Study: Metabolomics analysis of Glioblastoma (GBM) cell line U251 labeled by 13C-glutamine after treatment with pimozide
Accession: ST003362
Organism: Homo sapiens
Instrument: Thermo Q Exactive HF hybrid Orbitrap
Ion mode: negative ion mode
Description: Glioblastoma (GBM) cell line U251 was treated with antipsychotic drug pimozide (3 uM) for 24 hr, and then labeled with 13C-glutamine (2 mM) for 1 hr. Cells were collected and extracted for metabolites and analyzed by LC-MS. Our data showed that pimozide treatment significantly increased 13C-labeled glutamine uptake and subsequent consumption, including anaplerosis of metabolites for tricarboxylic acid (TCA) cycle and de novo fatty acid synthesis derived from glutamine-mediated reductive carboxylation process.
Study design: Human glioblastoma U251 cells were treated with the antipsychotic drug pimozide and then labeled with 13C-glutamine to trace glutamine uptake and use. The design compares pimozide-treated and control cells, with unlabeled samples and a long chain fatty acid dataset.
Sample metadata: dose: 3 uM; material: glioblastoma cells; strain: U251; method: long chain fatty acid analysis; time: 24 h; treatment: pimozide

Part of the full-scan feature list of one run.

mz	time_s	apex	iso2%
403.282	706	1.0e5	-
540.367	706	4.8e5	6
587.313	706	1.2e5	-
296.231	706	1.1e5	-
560.300	706	6.9e5	-
530.288	706	4.0e5	-
633.306	706	1.0e5	-
475.343	707	1.1e5	-
476.315	707	1.3e5	-
385.259	707	1.5e5	-
386.140	707	2.7e5	-
371.246	707	1.2e5	-
235.134	707	1.6e5	-
399.276	708	2.4e5	-
529.312	708	8.8e4	-
508.305	708	3.2e5	-
618.340	708	1.1e5	-
725.435	708	3.0e5	-
711.419	708	2.9e5	-
632.357	708	9.1e4	-
489.358	708	1.3e5	-
589.363	709	2.2e5	-
650.409	709	1.7e5	-
562.311	709	1.4e5	-
660.351	709	1.1e5	-
313.239	709	3.8e5	-
664.293	709	2.0e5	-
674.366	709	1.8e5	-
580.237	709	1.5e5	-
365.273	709	9.9e4	-
351.257	709	9.0e4	-
341.270	709	1.4e5	-
478.295	710	1.8e5	-
609.305	710	1.4e5	-
477.347	710	1.2e5	-
550.304	710	9.0e4	-
596.300	710	2.0e5	-
321.243	710	1.4e5	-
552.276	710	1.0e5	-
616.364	711	1.0e5	-
263.165	711	6.5e5	-
390.265	711	1.5e5	-
283.228	711	1.3e5	-
652.293	711	1.3e5	-
437.291	711	1.1e5	-
227.202	711	1.8e5	-
662.365	711	1.1e5	-
577.355	711	3.6e5	-
596.384	712	1.6e5	-
565.364	712	4.0e5	-
545.274	712	1.8e5	-
578.359	712	1.3e5	-
278.184	712	1.0e5	-
650.366	712	3.1e5	-
411.328	712	2.6e5	-
409.312	712	1.6e5	-
558.335	712	1.4e5	19
508.340	712	1.4e5	-
251.165	712	1.3e5	-
664.381	712	2.0e5	-
559.292	712	1.5e5	-
265.181	712	9.1e4	-
640.293	713	4.2e5	17
612.389	713	1.1e5	-
597.422	713	9.8e4	-
651.370	713	1.1e5	-
566.363	713	1.1e5	-
249.186	713	9.7e4	-
703.309	713	9.0e4	-
305.176	713	1.3e5	-
530.326	713	1.1e5	-
221.155	713	9.1e4	-
557.289	713	2.4e5	-
311.259	714	3.0e5	-
550.275	714	1.9e5	-
538.351	714	3.1e5	-
215.093	714	1.1e5	-
768.469	714	1.0e5	-
480.273	714	2.5e5	-
552.367	714	2.4e5	-
754.454	714	1.5e5	-
669.327	714	1.6e5	-
595.287	715	1.7e5	-
594.284	715	4.4e5	-
671.322	715	1.7e5	-
527.281	715	1.5e5	-
471.380	715	1.1e5	-
485.396	715	9.1e4	-
575.309	716	1.2e5	-
724.251	716	8.7e4	-
672.226	716	1.7e5	-
348.174	716	6.5e5	-
577.361	716	4.1e5	-
349.170	716	2.2e5	-
691.310	716	1.5e5	-
729.459	716	9.9e4	-
563.346	716	4.1e5	-
723.247	716	1.8e5	-
611.322	716	4.4e5	-
705.326	717	1.7e5	-
493.314	717	9.6e4	-
313.239	717	1.2e5	-
608.355	717	1.2e5	-
555.329	717	1.1e5	-
652.382	717	1.4e5	-
676.424	717	2.2e5	-
433.068	717	2.2e5	25
344.173	717	1.3e5	-
419.053	718	4.2e5	23
554.326	718	3.4e5	-
486.283	718	1.3e5	-
622.415	718	2.1e5	-
301.266	718	1.1e5	-
662.409	718	9.4e4	-
485.279	719	5.2e5	-
591.293	719	1.6e5	-
577.278	719	1.5e5	-
297.187	719	1.1e5	-
690.440	719	1.8e5	-
515.310	719	9.0e4	-
413.308	719	9.7e4	-
368.130	719	1.1e5	-
229.200	720	6.3e5	-
231.206	720	2.3e5	29
586.316	720	1.5e5	-
480.310	720	3.9e5	-
513.302	720	1.8e5	-
610.218	720	1.9e5	-
729.325	720	2.7e5	-
404.302	720	1.5e5	-
642.379	720	1.3e5	-
346.145	720	9.4e4	-
216.854	720	9.2e4	-
257.212	721	4.4e5	-
747.247	721	3.4e5	16
528.310	721	2.8e5	-
248.080	721	2.0e5	-
512.297	721	1.6e5	-
661.506	721	9.4e4	-
656.396	721	9.1e4	-
609.215	721	4.6e5	-
295.228	721	3.6e5	-
645.307	721	1.3e5	-
237.186	721	1.3e5	-
730.328	721	1.0e5	-
345.208	721	2.1e5	-
362.263	722	1.7e5	-
656.231	722	1.2e5	-
534.289	722	1.1e5	-
347.244	722	4.7e5	20
715.311	722	1.9e5	-
363.267	722	1.4e5	-
367.190	722	1.3e5	-
638.309	722	9.3e4	-
321.244	722	1.8e5	-
342.265	723	6.2e5	-
599.320	723	1.0e5	-
664.379	723	9.6e4	-
497.168	723	8.9e4	-
373.164	723	1.0e5	-
631.496	723	9.4e4	-
283.228	723	1.0e5	-
569.367	723	1.8e5	-
582.378	723	3.7e5	-
568.363	723	5.7e5	-
374.292	723	4.6e5	-
410.311	723	1.4e5	-
367.264	724	1.4e5	-
583.382	724	1.2e5	-
388.308	724	1.3e5	-
354.247	724	1.2e5	-
409.308	724	5.1e5	-
630.380	724	2.3e5	-
666.399	724	1.5e5	-
680.415	724	9.9e4	-
386.292	724	9.9e4	-
505.353	724	8.7e4	-
644.359	724	7.1e5	8
658.373	724	4.7e5	10
616.364	724	3.5e5	-
692.416	724	2.2e5	-
706.433	724	1.3e5	-
303.200	724	1.1e5	-
678.400	724	1.1e5	-
529.305	725	4.7e5	9
393.171	725	1.9e5	-
425.109	725	1.4e5	-
430.390	725	1.4e5	-
754.454	725	9.7e4	-
554.288	725	8.8e4	-
416.375	726	1.3e5	-
563.313	726	1.6e5	-
384.277	726	2.1e5	-
368.281	726	8.8e4	-
243.197	726	1.0e5	-
293.212	726	9.4e4	-
560.300	726	6.8e5	-
649.326	727	9.3e4	-
407.189	727	1.4e5	-
352.177	727	1.3e5	-
578.239	727	8.6e4	-
557.289	727	4.0e5	-
283.264	727	1.6e5	-
432.243	727	6.2e5	-
414.269	727	2.8e5	-
723.248	728	9.7e4	-
350.127	728	2.1e5	-
276.160	729	2.9e5	-
540.338	729	1.0e5	-
479.277	729	9.4e4	-
612.328	729	9.4e4	-
388.307	729	9.2e4	-
323.260	729	2.4e5	-
636.353	729	2.1e5	-
323.145	729	1.1e5	-
748.553	729	4.3e5	21
229.199	729	1.4e5	-
271.191	729	1.2e5	-
204.814	729	8.6e4	-
397.307	729	8.6e4	-
640.294	730	6.1e5	-
377.200	730	1.3e5	-
428.285	730	1.2e5	-
273.186	730	1.8e5	-
591.336	730	8.7e4	-
520.348	730	4.2e5	-
477.343	730	2.9e5	-
612.389	730	2.7e5	-
703.539	730	2.2e5	-
637.355	730	8.5e4	-
212.657	730	9.2e4	-
597.340	730	2.2e5	-
521.352	730	1.3e5	-
525.354	731	2.8e5	-
554.326	731	2.2e5	-
196.025	731	1.5e5	-
327.254	731	1.5e5	-
642.297	731	8.6e4	-
585.391	731	3.7e5	-
535.295	731	2.9e5	-
641.295	732	2.5e5	-
580.272	732	1.6e5	-
772.553	732	1.6e5	-
371.291	732	1.5e5	-
558.335	732	2.0e5	44
650.367	732	4.9e5	-
664.376	732	2.3e5	-
556.268	732	2.1e5	-
563.345	732	4.8e5	-
577.361	732	4.4e5	-
385.307	732	9.2e4	-
300.263	732	9.7e4	-
414.268	733	1.9e5	-
264.160	733	1.0e5	-
381.247	733	2.3e5	-
370.260	733	2.9e5	7
620.387	733	1.1e5	-
294.244	734	9.2e4	-
347.260	734	8.6e4	-
642.380	734	2.2e5	-
692.416	734	2.1e5	-
656.396	734	1.5e5	-
433.310	734	1.4e5	-
706.432	734	1.3e5	-
425.110	734	1.4e5	-
393.172	735	2.0e5	-
561.268	735	1.1e5	-
497.233	735	1.3e5	-
570.286	735	1.2e5	-
384.276	735	2.0e5	-
521.289	735	1.0e5	-
388.156	735	8.8e4	-
407.188	735	1.3e5	-
538.312	735	1.2e5	-
545.279	735	9.5e4	-
405.286	736	2.5e5	-
419.302	736	2.0e5	-
319.228	736	1.9e5	-
476.315	736	1.8e5	-
507.291	736	8.7e4	-
723.373	736	9.3e4	-
521.337	736	1.0e5	-
506.288	737	3.1e5	-
602.328	737	1.0e5	-
681.327	737	1.7e5	-
699.248	737	1.6e5	-
494.325	737	1.5e5	-
370.145	737	9.3e4	-
667.309	737	1.5e5	-
532.303	737	1.3e5	-
349.206	737	1.1e5	-
666.401	737	1.8e5	-
411.275	737	1.3e5	-
404.281	737	8.5e4	-
392.281	738	9.4e4	-
676.379	738	8.9e4	-
650.442	738	3.3e5	-
666.308	738	1.0e5	-
438.269	738	4.0e5	-
416.281	738	2.9e5	-
397.260	738	1.6e5	-
550.272	738	1.2e5	-
648.389	738	1.0e5	-
506.361	738	9.8e4	-
430.297	738	1.7e5	-
311.169	738	1.4e5	-
705.326	738	1.5e5	-
621.306	738	1.3e5	-
417.284	738	1.0e5	-
591.379	738	9.7e4	-
505.353	738	2.7e5	-
283.228	738	8.6e4	-
598.315	739	4.4e5	-
519.369	739	4.3e5	11
723.248	739	1.7e5	-
691.310	739	1.4e5	-
680.417	739	1.3e5	-
431.292	739	4.8e5	-
452.284	739	9.7e4	-
299.260	740	4.6e5	-
647.322	740	5.0e5	-
678.399	741	9.8e4	-
521.333	741	1.9e5	-
238.190	741	1.6e5	-
535.349	741	1.5e5	-
692.415	741	1.5e5	-
271.192	741	2.9e5	-
333.221	741	1.1e5	-
713.354	742	9.5e4	-
657.215	742	8.7e4	-
606.380	742	1.0e5	-
695.344	742	6.6e5	-
673.340	742	5.2e5	9
591.292	742	2.7e5	-
347.259	742	1.0e5	-
548.431	742	9.7e4	-
512.297	742	3.2e5	-
466.330	742	2.1e5	-
577.276	742	3.0e5	-
514.306	742	9.1e4	-
515.310	743	1.6e5	-
248.080	743	3.7e5	-
513.302	743	3.5e5	-
497.168	743	1.6e5	-
521.277	743	1.6e5	-
251.203	743	1.3e5	-
341.213	743	9.9e4	-
342.247	743	8.5e4	-
564.427	743	1.1e5	-
523.288	744	2.3e5	-
519.406	744	1.9e5	-
508.340	744	1.4e5	-
623.417	744	1.2e5	-
321.244	744	1.1e5	-
624.227	744	6.1e5	19
562.314	744	9.8e4	-
336.255	744	9.2e4	-
363.231	744	9.0e4	-
374.263	744	5.0e5	-
381.247	744	4.3e5	-
388.279	744	4.1e5	-
633.215	744	2.9e5	-
402.323	744	1.8e5	-
377.273	744	1.5e5	-
370.260	744	1.4e5	-
391.289	744	1.2e5	-
388.308	744	2.6e5	-
505.388	744	1.8e5	-
697.356	744	1.6e5	-
400.307	744	1.0e5	-
479.278	744	4.8e5	-
637.337	744	4.6e5	7
375.266	744	2.8e5	-
389.283	744	2.4e5	-
659.231	744	1.9e5	-
554.290	744	9.8e4	-
647.321	745	5.1e5	-
456.243	745	4.6e5	7
495.272	745	3.9e5	-
459.230	745	1.3e5	-
640.241	745	9.7e4	-
545.290	745	1.6e5	-
582.283	745	1.1e5	-
629.333	745	1.2e5	-
370.145	745	9.3e4	-
285.243	745	2.1e5	-
340.204	745	1.4e5	-
435.252	745	1.2e5	-
607.217	745	1.2e5	-
480.280	745	1.1e5	-
323.259	745	1.5e5	-
615.380	746	2.4e5	-
255.088	746	1.4e5	-
369.216	746	1.2e5	-
537.310	746	4.1e5	-
635.232	746	2.7e5	39
606.215	746	2.5e5	-
564.205	746	2.3e5	-
488.178	746	8.9e4	-
339.200	746	5.7e5	-
